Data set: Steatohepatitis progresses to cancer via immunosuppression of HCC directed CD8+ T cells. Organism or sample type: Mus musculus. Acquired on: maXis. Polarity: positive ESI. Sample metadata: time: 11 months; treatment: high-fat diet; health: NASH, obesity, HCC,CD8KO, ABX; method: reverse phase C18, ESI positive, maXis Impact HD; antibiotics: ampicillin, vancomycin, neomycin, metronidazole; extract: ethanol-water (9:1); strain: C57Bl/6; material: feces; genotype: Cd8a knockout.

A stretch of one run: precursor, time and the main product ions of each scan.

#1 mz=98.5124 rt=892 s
<masses>77.999 86.007 87.004 90.946 95.012 96.010 97.011</masses>
<heights>68 76 924 57 55 999 68</heights>

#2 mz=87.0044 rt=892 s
<masses>77.002 85.006 87.004</masses>
<heights>138 182 999</heights>

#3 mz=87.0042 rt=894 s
<masses>85.977 86.007 86.099 87.004</masses>
<heights>67 999 71 446</heights>

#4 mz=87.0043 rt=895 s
<masses>77.002 87.004</masses>
<heights>576 999</heights>

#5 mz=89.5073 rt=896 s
<masses>77.999 86.007 87.004</masses>
<heights>69 69 999</heights>

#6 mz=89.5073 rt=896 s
<masses>77.999 86.006 87.004</masses>
<heights>103 92 999</heights>

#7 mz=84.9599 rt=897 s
<masses>84.959</masses>
<heights>999</heights>

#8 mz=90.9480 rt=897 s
<masses>78.000 87.004 90.948</masses>
<heights>65 999 133</heights>

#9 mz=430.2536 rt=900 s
<masses>84.086 106.065 110.074 114.054 150.059 152.037 160.042 161.096 181.100 227.120 293.182 310.677 313.849 322.854 323.182 333.093 334.100 363.848 388.303 390.245 391.837 395.195 400.190 408.842 410.815 412.979 415.896 428.024 428.158</masses>
<heights>272 272 488 416 280 368 999 424 312 256 248 280 296 400 296 280 240 272 256 296 264 248 336 240 288 272 264 304 264</heights>

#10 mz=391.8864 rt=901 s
<masses>93.040 110.072 125.072 126.016 129.102 134.060 143.082 151.124 153.041 159.095 160.043 163.108 165.142 167.125 173.134 207.024 226.121 241.030 253.158 254.162 276.146 293.149 303.972 304.116 309.847 333.173 334.806 344.876 363.845 366.073 375.320 375.782 377.814 382.192 384.198 390.227</masses>
<heights>388 376 352 341 352 458 458 400 447 482 999 552 411 352 376 376 482 411 423 458 411 352 364 576 376 423 341 388 447 435 388 552 376 552 388 482</heights>
